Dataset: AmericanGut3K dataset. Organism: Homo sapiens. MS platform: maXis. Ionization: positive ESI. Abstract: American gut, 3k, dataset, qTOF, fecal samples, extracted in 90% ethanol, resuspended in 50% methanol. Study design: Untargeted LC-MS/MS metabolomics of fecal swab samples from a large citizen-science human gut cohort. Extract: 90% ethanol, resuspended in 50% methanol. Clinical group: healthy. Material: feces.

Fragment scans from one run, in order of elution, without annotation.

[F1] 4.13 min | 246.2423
124.0742=7%
133.0613=7%
133.1043=4%
156.0838=10%
169.0805=6%
178.0721=12%
192.0786=5%
206.1460=6%
216.0463=7%
228.2324=19%
229.0910=4%
230.1246=8%
246.2447=100%

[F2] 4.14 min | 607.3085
150.0913=15%
166.0816=15%
180.1021=39%
184.0869=25%
217.0714=13%
237.1173=14%
269.0956=13%
273.1270=23%
273.1583=17%
289.1547=56%
290.1469=12%
293.1894=32%
299.1433=14%
301.1536=100%
302.1542=53%
305.1581=19%
305.1883=15%
317.1515=14%
370.1451=12%
379.1254=13%
464.2037=11%
483.2899=12%
579.2877=12%
589.3019=12%
591.3129=14%
605.2479=16%
605.3001=19%
607.3121=41%

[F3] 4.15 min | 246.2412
106.0888=8%
124.0858=22%
137.9626=4%
147.0803=5%
149.1155=7%
202.2210=6%
215.0834=5%
219.0688=5%
228.2239=6%
231.1268=8%
246.2442=100%

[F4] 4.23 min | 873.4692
195.1502=8%
207.0914=74%
208.0947=12%
401.2358=4%
429.2399=100%
430.2435=32%

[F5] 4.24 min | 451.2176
126.0849=4%
155.0712=5%
190.1294=3%
195.1126=3%
201.1546=4%
207.0887=3%
217.1304=5%
227.1823=5%
229.0736=7%
246.1613=5%
259.1682=3%
301.8377=5%
307.0958=4%
369.2063=3%
394.2838=4%
395.2099=5%
395.3005=4%
397.3357=4%
408.2072=23%
409.2114=4%
423.1068=3%
423.2097=14%
424.2243=7%
431.3276=3%
448.2601=7%
448.3103=7%
449.2497=4%
451.2215=100%

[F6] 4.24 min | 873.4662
195.1490=8%
207.0918=65%
208.0944=11%
401.2330=5%
429.2402=100%
430.2418=29%

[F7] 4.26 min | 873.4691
195.1491=7%
207.0915=56%
208.0950=6%
429.2401=100%
430.2415=27%
431.2454=4%

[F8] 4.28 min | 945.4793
195.1504=17%
207.0906=69%
208.0968=8%
401.2311=4%
429.2392=100%
430.2437=28%
431.2467=6%

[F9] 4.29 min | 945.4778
195.1509=9%
207.0911=61%
208.0960=7%
429.2398=100%
430.2442=27%

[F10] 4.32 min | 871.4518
180.0793=4%
195.1505=11%
206.0821=7%
207.0914=99%
208.0945=17%
401.2357=5%
429.2386=100%
430.2426=30%

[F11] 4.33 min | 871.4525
180.0813=5%
195.1496=9%
207.0922=85%
208.0943=14%
386.2208=5%
401.2427=4%
429.2383=100%
430.2394=37%
431.2415=6%
443.2205=15%

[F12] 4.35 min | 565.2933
119.0482=4%
137.0584=11%
167.1546=4%
179.0876=5%
180.0806=5%
195.1459=13%
206.0808=12%
207.0921=100%
208.0938=16%
235.0988=7%
243.1570=4%
386.2208=4%
429.1954=4%
429.2394=40%
430.2408=17%
435.3322=4%
453.3394=5%
471.3511=5%
563.2551=5%
563.3538=14%
565.2906=49%

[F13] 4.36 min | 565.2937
91.0583=4%
119.0466=5%
137.0608=10%
178.0625=11%
179.0807=6%
180.0748=8%
190.0668=8%
192.0797=13%
195.1492=17%
196.1488=4%
205.0749=14%
206.0850=14%
207.0913=100%
208.0925=13%
236.1006=5%
321.9244=5%
386.2195=6%
402.1999=7%
410.3058=9%
428.3211=8%
429.1716=7%
429.2390=70%
430.2448=13%
431.2408=4%
562.3088=5%
562.3423=5%
563.3586=7%
565.2910=47%

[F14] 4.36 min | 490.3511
121.0659=6%
147.0740=4%
161.0964=5%
161.1305=12%
164.1033=4%
165.0903=4%
175.1449=4%
178.1240=4%
180.1337=3%
207.0893=9%
215.1823=7%
255.2128=4%
271.2043=11%
272.2079=4%
273.2231=22%
274.2234=5%
383.2934=16%
410.3078=8%
412.3226=25%
413.3234=7%
428.3183=21%
430.3318=54%
431.3352=23%
472.3512=8%
487.2536=5%
488.2878=5%
488.3369=19%
490.3549=100%

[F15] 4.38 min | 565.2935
119.0492=7%
120.0527=6%
137.0595=16%
163.0533=4%
167.1025=5%
169.0951=4%
178.0709=9%
180.0795=11%
181.0880=4%
192.0688=9%
195.1500=17%
205.0755=6%
206.0910=9%
207.0912=100%
208.0936=15%
235.0956=6%
358.1388=5%
410.3063=7%
428.3167=10%
429.2413=56%
429.3235=5%
430.2420=21%
488.3340=6%
562.2915=5%
562.3348=5%
563.3496=14%
565.2880=39%

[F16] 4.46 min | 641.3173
190.0742=18%
191.0753=13%
192.0798=11%
199.1261=14%
257.1285=16%
265.1319=18%
273.1246=14%
273.1598=18%
292.1610=14%
301.1575=58%
302.1586=29%
328.1382=14%
343.1643=16%
411.1571=12%
413.1611=19%
429.1712=25%
430.0961=13%
430.1735=17%
431.1802=36%
516.2304=100%
517.2383=39%
521.2799=21%
579.8766=13%
611.2872=15%
638.4330=13%
639.3054=46%
639.3677=17%
641.3199=39%

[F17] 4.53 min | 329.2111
115.0613=13%
121.0655=99%
123.1147=27%
135.0811=31%
135.1156=40%
147.0815=22%
147.1179=26%
159.1168=11%
161.0992=13%
162.1054=15%
169.1237=11%
171.0812=17%
173.0952=25%
177.1218=20%
187.1042=19%
201.1307=13%
223.1123=20%
250.1869=13%
257.1566=11%
267.1788=13%
268.0958=14%
269.1989=17%
284.0923=39%
293.1880=31%
294.1913=15%
309.1842=14%
311.1984=100%
329.2146=74%

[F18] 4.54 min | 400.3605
111.0891=3%
122.0219=3%
132.1175=3%
143.1088=3%
155.0794=3%
155.1443=5%
177.1586=3%
178.0721=3%
185.1163=3%
195.1394=3%
199.1440=4%
209.0654=3%
233.1819=3%
255.1601=3%
259.2090=4%
267.1898=3%
301.0918=4%
306.0865=3%
327.2282=3%
345.2394=3%
357.2981=6%
361.2456=3%
381.2797=6%
383.2795=3%
398.2412=4%
398.2969=5%
398.3401=21%
400.3563=100%

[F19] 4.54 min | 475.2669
84.0793=13%
120.0910=9%
124.1134=9%
131.8440=9%
132.0548=10%
133.0858=10%
148.0796=9%
151.0804=11%
153.0920=10%
209.1332=10%
267.1667=12%
341.1693=24%
341.2107=9%
342.1722=21%
355.1881=9%
355.2350=10%
369.2495=10%
391.8028=14%
422.2549=11%
428.2597=9%
432.1515=15%
438.2754=10%
455.3364=14%
457.2686=12%
472.3492=11%
473.2834=13%
473.3126=10%
475.2634=100%

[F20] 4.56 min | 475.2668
136.1169=5%
137.0461=7%
165.0865=7%
177.9688=6%
178.0818=6%
211.1497=10%
221.1483=5%
229.1542=7%
237.1370=8%
241.1368=7%
244.1674=7%
275.2046=10%
331.1286=6%
339.1771=7%
341.1735=41%
342.1724=10%
380.1593=6%
381.2782=6%
410.2104=6%
421.2670=6%
427.3052=7%
455.2964=8%
455.3444=6%
458.2581=7%
472.3214=10%
473.2238=9%
473.3107=6%
475.2667=100%

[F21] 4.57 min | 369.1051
83.0817=4%
121.1006=4%
128.0634=4%
130.0829=4%
133.0638=4%
135.1168=4%
161.1311=4%
177.1168=4%
208.1521=4%
211.1066=4%
219.9647=4%
220.0866=6%
224.0914=4%
246.0853=4%
251.2037=5%
281.1793=4%
284.0820=4%
305.6887=4%
316.2074=4%
331.2672=4%
333.2043=4%
335.2210=5%
348.2227=4%
350.2423=4%
355.6588=5%
367.1633=4%
367.2088=9%
369.1061=100%

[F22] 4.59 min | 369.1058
121.1006=9%
122.9607=5%
129.0458=6%
131.0886=4%
135.1237=6%
155.1414=3%
161.0959=4%
161.1246=4%
171.1174=4%
173.0966=4%
178.0744=4%
187.1057=4%
189.1695=4%
224.0936=4%
225.0956=5%
230.0279=3%
233.1536=4%
253.0988=8%
255.0488=4%
292.0963=5%
305.2237=4%
329.1052=4%
335.2258=4%
350.2628=4%
353.2632=4%
367.1852=4%
367.2191=9%
369.1082=100%

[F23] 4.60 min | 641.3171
133.0824=5%
179.0489=4%
214.1506=7%
229.1331=12%
273.1630=10%
283.2258=4%
284.1512=6%
293.9686=5%
301.1516=38%
302.1576=7%
303.1464=6%
304.1413=5%
321.1393=4%
328.1364=6%
329.1459=7%
408.1900=4%
413.1621=5%
429.1641=20%
430.1693=8%
431.1823=17%
516.1750=4%
516.2335=68%
517.2373=18%
586.2507=4%
607.3328=6%
624.3088=6%
639.3217=5%
641.3205=100%

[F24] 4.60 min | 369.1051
87.0415=8%
101.0662=10%
109.0958=10%
123.1168=9%
126.0889=8%
129.0700=10%
133.0960=9%
136.1257=8%
144.0951=8%
149.1374=14%
150.1361=10%
160.1184=9%
173.0967=8%
201.1240=10%
224.0895=11%
243.1308=10%
268.1217=10%
289.2071=8%
303.2098=16%
310.2252=8%
321.2280=9%
324.1969=10%
333.2124=9%
339.0507=8%
353.2484=14%
367.1616=11%
367.1968=13%
369.1057=100%

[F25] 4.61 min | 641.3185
227.1152=8%
229.1384=5%
241.1364=5%
257.1289=7%
273.1592=5%
285.1252=5%
301.1545=59%
302.1614=8%
303.1366=9%
328.1459=7%
329.1484=8%
330.1554=6%
331.1725=6%
371.1595=6%
396.1971=4%
413.1680=5%
429.1702=27%
430.1681=7%
431.1798=28%
432.1905=6%
516.2336=100%
517.2395=28%
518.2494=7%
608.3106=5%
624.2918=4%
639.3055=6%
639.3707=4%
641.3143=82%

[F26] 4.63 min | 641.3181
214.1432=5%
241.1328=12%
253.1317=4%
255.1141=5%
257.1301=7%
295.2210=4%
301.1530=68%
302.1591=9%
303.1360=13%
328.1388=17%
329.1559=8%
401.1718=9%
429.1683=23%
430.1694=8%
431.1813=18%
432.1793=8%
472.2950=6%
516.2361=100%
517.2324=24%
555.9141=4%
607.3072=7%
630.7351=5%
638.2812=5%
639.2995=15%
641.3176=88%

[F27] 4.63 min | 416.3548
123.1121=5%
139.0859=5%
147.0823=5%
152.1180=5%
156.1010=4%
161.1401=6%
162.1382=14%
163.1451=6%
164.0890=6%
173.1339=5%
176.8032=5%
200.1169=5%
201.1668=5%
205.1536=5%
255.2094=9%
256.1944=7%
265.1555=5%
280.1927=5%
317.0936=5%
331.1516=6%
332.2248=5%
345.1261=5%
375.1464=5%
381.2929=9%
398.2932=5%
398.3424=11%
414.2541=7%
416.3518=100%

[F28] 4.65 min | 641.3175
119.0841=10%
137.0289=9%
227.1115=8%
242.1427=8%
247.1741=13%
257.1270=13%
268.1201=7%
289.1642=10%
301.1552=100%
302.1575=16%
303.1336=17%
328.1409=9%
329.1523=12%
355.2450=9%
429.1641=20%
430.1779=14%
431.1875=34%
460.6817=8%
478.2229=9%
516.2378=78%
517.2341=26%
605.2955=11%
627.4157=7%
638.2794=9%
638.3267=8%
639.3044=55%
639.3593=9%
641.3160=65%

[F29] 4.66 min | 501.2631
147.1169=6%
169.9728=5%
180.0791=12%
190.0640=4%
192.0797=9%
205.0727=5%
207.0905=100%
208.0935=11%
235.1000=7%
271.2075=5%
279.1140=5%
442.2997=9%
499.2589=6%
499.2840=6%
501.2609=30%

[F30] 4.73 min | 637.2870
138.0904=10%
206.0868=10%
212.1308=11%
239.0890=12%
257.1245=10%
273.1222=20%
285.1210=12%
301.1122=10%
301.1536=42%
302.1602=14%
303.1307=13%
303.1681=20%
328.1409=16%
402.1882=10%
421.2566=11%
428.1818=11%
431.1718=12%
441.2606=10%
464.2157=19%
534.1516=10%
585.2598=10%
589.3005=57%
604.3015=10%
620.5261=11%
635.2292=13%
635.2995=16%
635.3922=14%
637.2834=100%

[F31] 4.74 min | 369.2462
85.1020=44%
101.0612=42%
107.0893=42%
121.0636=100%
129.0592=47%
131.0145=32%
132.0112=88%
147.0784=60%
151.1744=57%
159.0572=42%
182.1111=35%
197.9694=47%
213.1611=75%
227.9279=37%
233.1316=49%
234.1522=37%
236.1131=38%
264.1711=37%
268.1366=59%
298.1953=35%
312.1146=38%
320.9655=44%
324.1975=41%
325.1969=74%
332.1613=43%
335.0506=33%
341.2405=33%
367.1816=37%

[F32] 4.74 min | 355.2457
83.0842=8%
137.1219=10%
147.1166=8%
149.1274=7%
152.0606=6%
154.1170=7%
156.0736=9%
171.0822=6%
176.1266=8%
177.1137=9%
177.1374=10%
218.1303=6%
225.0947=7%
243.1781=9%
243.2080=6%
266.0388=6%
293.2009=7%
301.2178=12%
314.8685=8%
319.2236=8%
328.1380=7%
334.2257=10%
337.1537=7%
337.2658=6%
339.2264=6%
345.1003=7%
353.1573=7%
355.2471=100%

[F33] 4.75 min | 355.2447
95.0132=10%
97.0725=10%
99.0433=6%
101.0618=10%
109.0637=9%
125.0577=7%
133.0311=7%
144.0950=7%
153.0889=9%
171.1154=6%
173.1328=9%
181.0986=7%
195.1374=5%
206.1548=6%
210.8523=7%
217.2073=6%
235.1680=5%
237.1264=6%
253.1618=6%
266.2052=10%
267.1326=5%
267.1737=11%
280.6996=6%
293.2558=8%
302.1471=8%
337.2357=8%
353.1468=5%
355.2478=100%

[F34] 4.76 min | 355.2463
117.0678=8%
125.0946=5%
128.1299=6%
131.0866=7%
133.1012=6%
135.1243=6%
147.1126=8%
172.0889=5%
174.0743=5%
215.1447=6%
215.1775=8%
219.0904=5%
221.1525=6%
237.0727=9%
242.2046=8%
258.2176=6%
259.1697=6%
275.2010=6%
290.2273=5%
294.2062=6%
295.1454=6%
313.1132=7%
319.2211=5%
326.2225=6%
336.2679=7%
353.2414=5%
353.3012=8%
355.2474=100%

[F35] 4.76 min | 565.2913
89.1201=12%
128.0717=10%
134.0608=22%
179.0934=18%
180.0815=31%
195.0938=11%
205.0764=18%
206.0807=14%
207.0899=39%
210.0912=37%
227.1409=10%
235.0928=38%
271.1078=12%
296.1130=10%
305.1590=14%
343.1437=30%
344.1510=20%
386.2173=12%
429.2394=43%
475.3415=11%
521.3803=11%
545.2607=11%
545.4039=11%
550.3908=13%
562.3491=24%
563.3096=15%
563.3760=100%
565.2992=58%

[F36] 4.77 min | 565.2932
134.0580=17%
141.0210=8%
176.1602=7%
178.0801=18%
190.0680=11%
191.0701=11%
192.0836=11%
196.1525=9%
206.0840=23%
207.0948=47%
208.0902=14%
210.0921=16%
225.0770=7%
235.0950=32%
236.1025=10%
241.1790=7%
256.1318=7%
271.0953=8%
286.1253=7%
288.2117=8%
343.1488=29%
386.2227=11%
429.1930=7%
429.2392=18%
537.2819=18%
545.2958=8%
563.3705=60%
565.2935=100%

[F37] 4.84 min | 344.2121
133.0600=7%
137.0983=7%
146.0611=9%
149.1323=4%
151.0738=4%
162.0587=5%
165.1198=3%
173.0729=8%
184.0756=6%
185.0703=7%
187.0304=3%
198.0980=4%
206.0722=4%
216.0631=7%
219.0741=6%
275.2065=4%
284.1653=3%
284.1955=11%
285.1960=23%
291.2010=3%
292.8262=4%
297.2380=5%
302.2077=4%
304.1526=4%
307.2085=4%
310.1809=4%
342.1561=6%
344.2120=100%

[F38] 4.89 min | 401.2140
147.1140=5%
155.0624=4%
155.1374=4%
157.0445=3%
159.0462=4%
161.0964=4%
161.1324=8%
168.1375=4%
173.0151=4%
173.0759=4%
173.1366=5%
179.0738=4%
199.1203=3%
209.0672=4%
251.1684=5%
265.2163=4%
275.1106=7%
277.0841=4%
282.1467=4%
298.0666=4%
322.2540=5%
343.0135=5%
357.2614=4%
363.3165=4%
381.2923=3%
383.3317=5%
399.2676=8%
401.2166=100%

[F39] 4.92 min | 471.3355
171.1379=100%
172.1415=11%
453.3067=14%

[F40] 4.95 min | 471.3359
171.1378=100%
172.1402=11%
453.3044=15%
454.3060=4%

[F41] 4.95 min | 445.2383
83.0845=4%
109.0640=5%
121.1019=6%
141.0734=4%
155.0566=3%
178.0709=4%
181.0959=5%
185.1300=5%
190.0659=9%
192.0793=7%
193.0831=5%
194.0913=5%
195.1456=8%
207.0895=20%
208.0931=5%
209.1187=4%
211.0917=5%
211.1405=4%
221.1057=21%
235.1117=3%
247.1282=4%
267.1800=4%
319.1368=11%
402.2201=4%
427.2829=4%
442.3763=5%
443.2853=11%
445.2427=100%

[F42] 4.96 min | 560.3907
133.0852=5%
171.1378=100%
172.1401=10%
541.3588=19%
542.3636=4%
558.3849=38%

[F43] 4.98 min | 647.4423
133.0850=8%
171.1379=100%
172.1422=8%
177.1104=4%
629.4159=9%
630.4164=5%
647.4406=18%

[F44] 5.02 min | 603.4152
171.1384=100%
172.1421=12%
585.3856=13%
586.3849=4%
603.4156=10%

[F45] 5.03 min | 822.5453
89.0586=6%
133.0869=16%
155.0722=4%
171.1379=100%
172.1411=12%
177.1154=5%
453.2967=5%
805.5125=6%
822.5443=52%

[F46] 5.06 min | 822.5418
89.0612=7%
133.0849=13%
171.1372=100%
172.1415=7%
177.1145=6%
259.1088=4%
323.2688=5%
355.2699=8%
373.2691=4%
391.2867=5%
392.2906=4%
416.2837=5%
533.2694=4%
805.5164=5%
819.4628=4%
822.5477=82%

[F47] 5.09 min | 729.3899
180.0811=5%
190.0645=5%
191.0921=7%
207.0921=100%
208.0931=15%
273.1584=7%
299.1387=7%
301.1552=100%
302.1587=26%
303.1555=6%
303.2292=5%
331.2658=6%
335.1629=5%
343.1336=9%
401.2350=8%
429.2396=70%
430.2437=36%
431.2424=5%
462.2054=4%
669.2461=4%
726.3223=4%
727.3465=6%
727.3975=4%
727.4479=7%

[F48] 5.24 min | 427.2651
207.0915=5%
216.0641=8%
254.2467=8%
285.2414=100%
286.2455=16%
365.2073=6%
408.2494=17%
409.2536=5%
425.3193=5%
427.2624=7%

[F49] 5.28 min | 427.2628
84.0755=4%
109.1006=9%
178.0660=4%
189.1299=4%
195.1448=5%
207.0914=22%
253.1642=5%
254.2494=24%
285.2422=100%
286.2457=13%
287.2461=5%
365.2045=12%
391.2789=4%
408.2535=14%
425.2210=5%
425.2530=4%
425.2917=4%
427.2621=15%

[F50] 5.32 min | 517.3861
122.0554=6%
133.0832=7%
134.1023=7%
135.1194=8%
145.1080=7%
178.0784=7%
184.0693=7%
191.1818=7%
192.0754=11%
207.0885=16%
221.1496=8%
269.2148=6%
289.1139=7%
299.1343=14%
320.9994=6%
341.2128=15%
391.2044=7%
445.2362=17%
446.2370=15%
447.0761=7%
464.1930=8%
465.2136=9%
487.3633=17%
488.3801=9%
510.6547=7%
515.2346=11%
515.3682=18%
517.3850=100%

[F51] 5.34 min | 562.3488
149.0939=5%
177.0914=5%
177.1129=5%
199.0812=7%
207.0863=5%
223.1102=4%
223.1381=4%
255.2345=6%
269.1800=6%
286.2654=5%
313.1813=5%
328.1370=5%
337.2351=6%
346.7349=5%
356.1389=5%
387.1570=4%
393.2670=5%
411.1516=5%
435.1929=6%
484.3314=7%
485.2575=7%
552.2290=4%
559.3107=8%
559.3410=13%
560.2980=8%
560.3423=10%
560.4277=10%
562.3455=100%
